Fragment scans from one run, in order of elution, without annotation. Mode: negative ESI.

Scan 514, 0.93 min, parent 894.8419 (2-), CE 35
{"mz": [112.985,178.293,180.972,248.960,249.963,316.947,317.951,384.934,452.922,520.909,588.896,656.884,724.871,792.858,860.845,928.832,996.819,1064.806,1132.793], "intensity": [100,3,17,74,2,55,3,35,30,23,20,13,14,15,14,12,7,4,2]}

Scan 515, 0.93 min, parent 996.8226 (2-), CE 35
{"mz": [112.985,180.973,248.960,316.947,384.934,452.922,520.909,588.896,656.884,724.871,792.858,860.845,928.832,996.820,1064.806,1132.794,1200.779,1268.768], "intensity": [100,20,90,72,41,46,43,51,27,16,10,9,10,10,10,6,4,3]}

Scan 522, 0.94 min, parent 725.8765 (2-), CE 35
{"mz": [112.985,113.989,114.990,149.606,149.616,149.627,180.973,181.976,248.960,249.963,250.964,316.947,317.951,384.934,385.937,452.922,453.925,520.909,521.912,588.896,589.899,656.883], "intensity": [100,14,2,2,3,3,15,3,52,19,2,41,21,18,13,14,14,9,8,6,4,3]}

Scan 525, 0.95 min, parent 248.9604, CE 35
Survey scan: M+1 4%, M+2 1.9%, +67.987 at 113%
{"mz": [44.998,112.985], "intensity": [100,42]}

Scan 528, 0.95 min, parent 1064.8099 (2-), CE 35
{"mz": [112.985,180.972,248.960,316.947,384.934,452.922,520.909,588.896,656.884,724.871,792.858,860.845,928.831,996.819,1064.806,1132.793,1200.780,1268.768,1336.754], "intensity": [100,20,91,75,46,36,43,41,33,23,13,10,10,10,10,9,7,5,3]}

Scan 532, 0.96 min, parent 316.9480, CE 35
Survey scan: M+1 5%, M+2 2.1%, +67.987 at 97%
{"mz": [112.985], "intensity": [100]}

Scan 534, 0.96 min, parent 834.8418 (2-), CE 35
{"mz": [112.985,113.989,180.973,222.961,248.960,249.963,290.948,316.947,317.951,384.934,426.923,452.922,520.909,588.896,656.884,724.871,740.845,792.858,808.833,860.845,876.820,928.832], "intensity": [100,2,18,3,70,2,4,50,2,29,2,23,19,15,10,10,3,10,3,7,3,4]}

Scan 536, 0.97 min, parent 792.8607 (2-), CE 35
{"mz": [112.985,180.972,248.960,316.947,384.934,452.921,520.908,588.896,656.883,724.870,792.856,860.844], "intensity": [100,18,76,51,50,38,29,14,6,5,4,2]}

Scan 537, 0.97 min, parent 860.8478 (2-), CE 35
{"mz": [112.985,178.294,180.973,248.960,316.947,384.934,452.922,520.909,588.896,656.883,724.870,792.857,860.844,928.831,996.817], "intensity": [100,3,19,78,62,36,50,35,24,10,7,7,6,4,2]}

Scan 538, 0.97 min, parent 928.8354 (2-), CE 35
{"mz": [112.985,180.973,248.960,316.947,384.934,452.922,520.909,588.896,656.884,724.871,792.858,860.845,928.832,996.819,1064.806,1132.793], "intensity": [100,19,82,62,40,35,44,31,17,10,8,8,8,7,5,2]}

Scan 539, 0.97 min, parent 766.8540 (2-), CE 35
{"mz": [112.985,113.989,180.973,222.961,248.960,249.963,290.948,316.947,317.951,384.934,426.922,452.922,520.909,588.896,604.870,656.883,724.870,792.857], "intensity": [100,2,16,3,64,2,4,47,2,25,4,20,15,16,2,10,8,5]}

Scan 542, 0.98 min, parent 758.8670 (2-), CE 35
{"mz": [112.985,113.989,180.973,248.960,249.963,316.947,317.951,384.934,452.922,520.909,588.897,656.884,724.871,792.859,860.845], "intensity": [100,2,17,65,3,48,3,27,22,19,19,13,9,7,3]}

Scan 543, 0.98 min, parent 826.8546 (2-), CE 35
{"mz": [112.985,180.972,248.960,249.963,316.947,317.951,384.934,452.922,520.909,588.896,656.884,724.871,792.858,860.845,928.832,996.819], "intensity": [100,18,71,3,53,3,32,25,21,18,15,14,13,9,5,2]}

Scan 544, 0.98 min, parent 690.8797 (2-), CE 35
{"mz": [112.985,180.973,248.960,316.947,384.934,452.922,520.909,588.896,656.883,724.870], "intensity": [100,17,61,45,25,22,18,15,8,4]}

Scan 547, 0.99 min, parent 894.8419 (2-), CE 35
{"mz": [112.985,113.989,178.298,180.973,248.960,249.963,316.947,317.950,384.934,385.938,452.922,453.925,520.909,588.896,656.884,724.871,792.858,860.845,861.847,928.832,996.819,1064.805,1132.794], "intensity": [100,2,4,17,74,3,52,3,34,2,28,2,24,19,13,11,15,14,2,12,7,5,2]}

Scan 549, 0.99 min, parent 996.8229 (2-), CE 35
{"mz": [112.985,178.292,180.972,248.960,316.947,384.934,452.922,520.909,588.896,656.884,724.871,792.858,860.845,928.831,996.819,1064.806,1132.793,1200.779,1268.768], "intensity": [100,3,20,88,71,41,41,37,41,21,14,10,10,11,10,9,6,5,2]}

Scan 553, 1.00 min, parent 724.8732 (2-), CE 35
{"mz": [112.985,180.973,248.960,316.947,384.934,452.922,520.909,588.896,656.883], "intensity": [100,18,64,60,33,29,13,6,3]}

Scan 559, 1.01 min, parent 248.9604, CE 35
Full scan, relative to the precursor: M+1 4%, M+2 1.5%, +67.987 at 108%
{"mz": [44.998,112.985], "intensity": [100,39]}

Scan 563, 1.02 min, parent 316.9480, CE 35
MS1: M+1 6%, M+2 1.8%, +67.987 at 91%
{"mz": [112.985], "intensity": [100]}

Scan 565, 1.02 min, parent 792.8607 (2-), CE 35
{"mz": [102.956,104.953,112.985,178.290,178.300,180.972,208.844,210.841,218.873,220.870,228.902,230.899,238.931,240.928,248.959,266.803,268.800,270.797,276.832,278.828,286.860,288.857,296.890,298.887,300.884,306.918,308.915,316.947,374.906,384.934,452.922,520.909,530.721,540.751,548.780,588.895], "intensity": [28,15,100,7,20,16,4,5,7,7,8,8,13,6,59,5,12,4,12,15,8,9,7,7,5,7,4,40,4,37,31,23,6,5,4,4]}

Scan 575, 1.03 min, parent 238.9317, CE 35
{"mz": [64.952,71.991,74.007,86.024,92.927,94.924,96.921,120.012,151.984], "intensity": [19,7,100,14,6,4,5,54,2]}

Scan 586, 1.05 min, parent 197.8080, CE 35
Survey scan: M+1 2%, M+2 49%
{"mz": [160.841,162.838,197.807], "intensity": [38,100,16]}

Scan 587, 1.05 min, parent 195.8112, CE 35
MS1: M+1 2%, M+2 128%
{"mz": [158.846,160.841,195.810], "intensity": [2,100,11]}

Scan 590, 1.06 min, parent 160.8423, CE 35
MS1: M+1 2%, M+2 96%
{"mz": [44.998,92.927,102.956,120.922,160.841], "intensity": [3,37,1,1,100]}

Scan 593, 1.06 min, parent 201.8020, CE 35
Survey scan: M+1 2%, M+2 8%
{"mz": [164.835,166.832,201.801], "intensity": [100,28,13]}

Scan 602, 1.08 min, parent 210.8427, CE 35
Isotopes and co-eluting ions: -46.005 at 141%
{"mz": [92.927,94.925,131.082], "intensity": [100,93,7]}

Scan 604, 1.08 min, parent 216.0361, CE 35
{"mz": [43.421,43.738,50.163,50.728,56.193,66.797,67.313,91.202,108.337,116.058,125.872,150.345,178.295,182.282,184.446,197.789], "intensity": [17,18,17,23,19,19,20,19,20,18,26,19,100,19,19,21]}

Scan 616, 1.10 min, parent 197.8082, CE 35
{"mz": [160.841,162.838,197.807], "intensity": [39,100,16]}

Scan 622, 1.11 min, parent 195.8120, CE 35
{"mz": [158.846,160.841,195.810], "intensity": [2,100,13]}

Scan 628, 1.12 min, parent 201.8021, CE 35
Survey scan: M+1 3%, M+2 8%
{"mz": [164.835,166.832,201.801], "intensity": [100,29,13]}

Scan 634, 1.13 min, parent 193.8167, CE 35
{"mz": [59.014,75.008,76.011,91.894,102.975,133.003,135.029,158.846,162.823,168.833,193.815], "intensity": [4,9,2,2,2,3,5,100,3,2,17]}

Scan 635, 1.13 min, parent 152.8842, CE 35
{"mz": [78.958,92.927,94.925], "intensity": [3,52,100]}

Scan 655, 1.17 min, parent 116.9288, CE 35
{"mz": [73.029,99.925,116.928], "intensity": [8,100,58]}

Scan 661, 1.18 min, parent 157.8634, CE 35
{"mz": [41.998,64.988,84.899,122.894,125.872,157.862], "intensity": [14,8,7,30,100,64]}

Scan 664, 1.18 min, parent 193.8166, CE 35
{"mz": [59.014,75.008,158.846,193.815], "intensity": [3,2,100,13]}

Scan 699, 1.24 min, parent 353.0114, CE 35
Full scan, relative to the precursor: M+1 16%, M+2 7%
{"mz": [92.928,94.925,96.941,114.951,116.928,123.951,138.951,150.003,150.951,156.962,163.982,165.014,165.962,165.998,167.977,168.849,173.967,178.970,179.977,183.972,191.977,193.009,193.993,195.973,211.967,219.025,219.972,221.040,223.020,236.999,237.035,250.007,265.030,266.032,309.020,353.010], "intensity": [11,9,12,50,16,7,15,5,8,15,3,3,16,7,18,5,3,4,5,28,12,4,10,4,27,3,6,10,5,8,34,6,100,4,34,24]}

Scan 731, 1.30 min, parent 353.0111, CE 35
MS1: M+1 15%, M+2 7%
{"mz": [92.927,94.924,96.941,98.956,114.951,116.928,123.951,138.951,139.983,150.003,150.951,156.961,165.014,165.962,165.998,167.977,177.962,177.998,178.969,179.978,183.972,191.977,193.993,195.972,211.967,219.025,219.972,221.040,223.019,236.999,237.035,250.006,265.030,266.031,309.020,353.009], "intensity": [9,6,9,4,54,9,6,13,6,6,10,16,3,15,4,19,3,3,3,3,29,12,9,4,27,5,7,10,6,5,31,4,100,4,32,21]}

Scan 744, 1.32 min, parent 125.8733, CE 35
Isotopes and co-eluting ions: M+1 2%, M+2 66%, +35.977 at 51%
{"mz": [42.597,43.531,48.059,48.129,48.130,50.728,55.174,58.427,67.154,102.829,113.582,125.873], "intensity": [31,30,30,28,29,35,31,28,32,30,32,100]}

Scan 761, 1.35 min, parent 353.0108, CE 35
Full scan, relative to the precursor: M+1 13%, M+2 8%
{"mz": [92.927,94.925,96.941,98.956,114.951,116.928,123.951,125.873,127.870,138.951,139.983,140.967,150.003,150.951,156.962,165.014,165.962,165.998,167.978,168.014,177.998,179.977,183.972,191.978,193.993,211.967,219.025,219.972,221.040,223.020,236.999,237.036,250.007,265.030,309.020,353.010], "intensity": [5,5,11,4,48,5,6,3,3,16,4,3,8,7,13,3,17,6,17,3,3,3,25,9,7,24,3,6,11,4,6,27,4,100,31,22]}

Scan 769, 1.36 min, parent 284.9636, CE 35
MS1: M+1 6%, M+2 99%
{"mz": [125.873,160.841], "intensity": [100,16]}

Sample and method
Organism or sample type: Homo sapiens
Acquired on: Thermo Orbitrap Fusion Lumos Tribrid
Preparation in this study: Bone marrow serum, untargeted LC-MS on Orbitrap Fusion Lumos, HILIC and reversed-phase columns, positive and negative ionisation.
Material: bone marrow serum
Time: day 28 after CAR T infusion
Clinical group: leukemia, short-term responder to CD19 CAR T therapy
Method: reversed-phase negative
Treatment: CD19 CAR T cell therapy
Data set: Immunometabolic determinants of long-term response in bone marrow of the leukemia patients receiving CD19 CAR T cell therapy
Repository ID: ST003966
